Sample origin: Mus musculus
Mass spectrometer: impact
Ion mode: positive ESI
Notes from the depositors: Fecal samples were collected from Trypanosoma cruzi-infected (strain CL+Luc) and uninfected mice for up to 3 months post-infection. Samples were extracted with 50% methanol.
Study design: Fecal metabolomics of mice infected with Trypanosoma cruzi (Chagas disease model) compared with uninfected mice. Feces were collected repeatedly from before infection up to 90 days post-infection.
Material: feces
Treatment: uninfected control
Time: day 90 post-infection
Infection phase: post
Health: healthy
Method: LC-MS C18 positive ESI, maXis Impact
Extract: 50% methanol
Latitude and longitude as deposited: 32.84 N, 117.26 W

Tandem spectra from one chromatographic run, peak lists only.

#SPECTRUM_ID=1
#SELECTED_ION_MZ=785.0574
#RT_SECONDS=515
# ProductMz	rel_int (%)
175.138	100
117.097	95
781.527	87
782.030	61
233.178	55
781.023	41
87.050	40
108.091	35
99.086	30
103.045	29

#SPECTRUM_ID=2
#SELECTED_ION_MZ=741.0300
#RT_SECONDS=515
# ProductMz	rel_int (%)
117.096	100
175.138	83
157.127	41
233.178	39
103.045	33
99.086	33
115.080	30
651.394	30
186.128	30
389.253	29

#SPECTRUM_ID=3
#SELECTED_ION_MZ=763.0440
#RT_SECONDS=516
# ProductMz	rel_int (%)
117.096	100
175.137	78
233.178	51
157.111	32
759.514	32
695.421	31
157.125	31
115.081	30
186.128	30
108.091	29

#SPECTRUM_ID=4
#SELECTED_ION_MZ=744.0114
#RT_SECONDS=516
# ProductMz	rel_int (%)
117.096	100
175.138	76
389.251	62
651.391	61
233.178	59
709.434	54
535.310	54
157.126	48
593.353	43
103.044	43

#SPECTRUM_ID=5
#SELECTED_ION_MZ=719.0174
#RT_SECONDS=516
# ProductMz	rel_int (%)
117.096	100
175.137	71
108.091	38
447.294	35
157.126	35
103.044	32
233.179	31
433.240	30
505.339	28
331.213	26

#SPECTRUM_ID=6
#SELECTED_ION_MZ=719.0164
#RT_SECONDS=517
# ProductMz	rel_int (%)
117.096	100
175.138	68
157.127	39
233.178	39
103.044	38
665.413	34
108.090	33
447.297	31
549.324	31
99.086	30

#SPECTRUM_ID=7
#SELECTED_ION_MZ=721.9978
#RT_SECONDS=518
# ProductMz	rel_int (%)
117.096	100
175.137	83
389.255	58
665.412	48
99.087	46
103.045	43
447.296	43
186.129	41
607.368	40
233.180	36

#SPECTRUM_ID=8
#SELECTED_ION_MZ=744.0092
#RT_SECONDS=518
# ProductMz	rel_int (%)
175.139	100
117.097	95
233.177	62
389.255	51
186.128	49
447.297	48
157.110	42
419.227	41
505.335	36
651.399	36

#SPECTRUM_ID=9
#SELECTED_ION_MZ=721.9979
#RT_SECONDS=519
# ProductMz	rel_int (%)
117.097	100
175.138	84
665.413	61
157.107	51
433.245	50
186.129	48
389.253	47
99.086	47
157.127	44
491.282	44

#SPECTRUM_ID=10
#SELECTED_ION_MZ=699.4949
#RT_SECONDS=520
# ProductMz	rel_int (%)
117.097	100
175.137	66
389.252	39
133.090	38
87.050	35
505.322	35
99.087	34
233.179	33
389.216	33
331.213	31

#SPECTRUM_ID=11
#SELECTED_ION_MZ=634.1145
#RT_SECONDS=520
# ProductMz	rel_int (%)
117.095	100
447.294	69
175.137	66
389.256	41
505.337	40
233.180	37
563.383	34
371.244	31
564.380	29
525.293	28

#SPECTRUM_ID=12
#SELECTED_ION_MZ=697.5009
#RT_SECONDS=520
# ProductMz	rel_int (%)
117.095	100
175.138	91
108.090	42
99.085	38
563.341	33
233.179	31
447.258	31
389.255	30
157.127	27
115.080	27

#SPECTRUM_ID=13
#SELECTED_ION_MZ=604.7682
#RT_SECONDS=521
# ProductMz	rel_int (%)
117.095	100
447.294	67
369.356	65
389.253	60
175.137	59
133.090	58
505.330	39
99.086	39
437.234	29
563.376	28

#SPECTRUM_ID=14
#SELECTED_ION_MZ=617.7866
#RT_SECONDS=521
# ProductMz	rel_int (%)
117.097	100
447.293	69
99.086	69
133.092	64
597.349	63
540.009	50
481.268	49
313.200	48
115.081	47
175.136	44

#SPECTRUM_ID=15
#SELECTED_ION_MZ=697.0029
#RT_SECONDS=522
# ProductMz	rel_int (%)
117.096	100
175.137	66
233.179	38
117.060	30
157.127	29
389.253	26
505.304	24
679.430	24
99.086	24
447.263	23

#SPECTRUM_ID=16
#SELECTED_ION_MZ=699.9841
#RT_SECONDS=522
# ProductMz	rel_int (%)
117.096	100
175.137	67
447.291	61
505.302	53
563.346	53
117.062	50
389.221	49
233.180	48
447.257	47
389.252	47

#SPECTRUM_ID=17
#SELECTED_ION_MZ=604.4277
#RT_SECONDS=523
# ProductMz	rel_int (%)
117.096	100
175.137	82
389.257	72
437.238	64
447.295	52
495.274	46
563.381	41
505.336	39
553.322	39
99.085	36

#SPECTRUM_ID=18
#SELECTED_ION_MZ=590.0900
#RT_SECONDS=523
# ProductMz	rel_int (%)
117.095	100
175.137	86
505.339	65
567.332	49
389.250	47
447.295	45
133.092	41
89.065	37
313.202	34
509.301	34

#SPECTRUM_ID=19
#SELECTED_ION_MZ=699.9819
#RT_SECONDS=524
# ProductMz	rel_int (%)
117.096	100
175.138	87
447.293	62
233.179	50
447.265	48
389.255	44
505.336	39
505.300	39
389.218	36
621.377	36

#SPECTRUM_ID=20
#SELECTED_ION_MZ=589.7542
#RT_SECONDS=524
# ProductMz	rel_int (%)
117.095	100
447.295	80
175.137	70
389.255	69
505.334	60
133.091	54
563.377	37
313.200	34
567.330	33
393.216	32

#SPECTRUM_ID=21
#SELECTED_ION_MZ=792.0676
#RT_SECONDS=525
# ProductMz	rel_int (%)
175.137	100
117.096	84
233.178	45
99.085	43
157.127	39
389.255	34
447.295	32
103.044	30
186.128	30
695.422	27

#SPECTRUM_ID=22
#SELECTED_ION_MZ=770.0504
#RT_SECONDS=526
# ProductMz	rel_int (%)
117.096	100
175.138	80
233.179	59
447.296	42
99.086	41
389.259	38
186.128	37
651.398	35
157.126	35
767.482	32

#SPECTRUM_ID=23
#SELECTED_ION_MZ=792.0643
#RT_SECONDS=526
# ProductMz	rel_int (%)
175.137	100
117.096	89
233.178	56
157.128	46
115.081	38
447.293	38
186.130	37
695.418	30
389.254	27
753.469	27

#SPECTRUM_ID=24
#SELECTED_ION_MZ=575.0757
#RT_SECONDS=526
# ProductMz	rel_int (%)
117.096	100
447.296	89
175.137	88
563.379	78
389.252	75
505.332	73
313.200	67
349.185	58
87.050	58
89.063	45

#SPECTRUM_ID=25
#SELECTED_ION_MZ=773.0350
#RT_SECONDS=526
# ProductMz	rel_int (%)
117.096	100
175.137	73
447.297	54
651.396	51
389.254	51
709.440	48
233.180	46
103.044	42
767.476	41
157.127	39

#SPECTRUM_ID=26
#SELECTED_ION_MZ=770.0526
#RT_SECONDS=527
# ProductMz	rel_int (%)
117.096	100
175.137	86
233.180	46
157.109	41
447.295	41
419.226	39
186.126	34
99.085	34
651.394	34
115.081	32

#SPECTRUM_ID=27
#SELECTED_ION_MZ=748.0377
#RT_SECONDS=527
# ProductMz	rel_int (%)
117.096	100
175.137	75
186.129	41
233.179	36
389.249	35
103.044	34
665.410	32
549.327	32
447.296	31
99.085	27

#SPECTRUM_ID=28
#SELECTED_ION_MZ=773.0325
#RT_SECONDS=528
# ProductMz	rel_int (%)
117.095	100
175.137	60
709.434	37
505.337	36
447.296	35
389.252	30
535.308	29
767.485	29
157.125	28
157.109	26

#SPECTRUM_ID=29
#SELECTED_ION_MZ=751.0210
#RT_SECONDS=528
# ProductMz	rel_int (%)
117.096	100
747.820	80
175.137	78
389.252	63
233.178	59
447.296	58
665.408	51
723.450	49
607.367	48
491.283	47

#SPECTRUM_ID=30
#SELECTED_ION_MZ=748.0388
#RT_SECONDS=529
# ProductMz	rel_int (%)
117.096	100
175.137	52
157.127	39
233.179	39
99.086	31
447.293	29
665.413	28
723.452	28
505.335	27
389.253	26
